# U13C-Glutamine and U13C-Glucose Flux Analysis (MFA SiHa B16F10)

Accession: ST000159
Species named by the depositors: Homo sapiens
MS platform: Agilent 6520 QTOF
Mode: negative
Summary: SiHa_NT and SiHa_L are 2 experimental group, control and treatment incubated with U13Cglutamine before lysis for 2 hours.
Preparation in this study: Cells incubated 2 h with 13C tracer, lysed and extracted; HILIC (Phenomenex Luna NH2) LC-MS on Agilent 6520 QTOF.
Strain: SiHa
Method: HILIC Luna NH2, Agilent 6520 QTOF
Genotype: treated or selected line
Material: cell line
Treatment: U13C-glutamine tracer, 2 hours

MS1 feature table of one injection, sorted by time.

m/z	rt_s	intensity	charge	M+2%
150.941	1299	1.4e3	-	-
777.772	1299	1.1e3	-	-
559.936	1300	1.6e3	-	-
373.864	1300	1.1e3	-	-
475.309	1300	1.0e3	-	-
271.093	1301	1.1e3	-	-
557.178	1301	1.1e3	-	-
459.312	1301	1.1e3	-	-
176.978	1301	1.0e3	-	-
254.958	1302	1.3e3	-	-
736.768	1302	1.2e3	1	-
543.958	1303	1.5e3	-	-
177.040	1303	1.3e3	-	-
582.816	1304	1.4e3	-	-
551.817	1305	1.6e3	-	-
392.851	1305	1.1e3	-	-
235.919	1306	1.1e3	-	-
350.908	1306	1.1e3	-	-
374.856	1307	2.3e3	-	-
146.030	1307	1.0e3	-	-
176.930	1309	2.1e3	-	-
516.824	1309	1.7e3	-	-
444.957	1309	1.0e3	-	-
763.767	1309	1.0e3	1	-
235.924	1309	9.8e2	-	-
655.795	1310	3.1e3	-	-
492.797	1310	1.1e3	-	-
376.852	1310	1.1e3	-	-
332.883	1311	1.6e3	-	-
837.748	1311	1.3e3	-	-
606.809	1312	9.8e2	-	-
595.818	1314	2.4e3	-	-
196.993	1314	1.6e3	-	-
356.848	1314	1.0e3	-	-
276.926	1315	1.9e3	-	-
408.827	1315	1.5e3	-	-
492.804	1315	1.3e3	-	-
698.768	1315	1.2e3	-	-
208.937	1316	1.3e3	-	-
308.077	1316	1.2e3	-	-
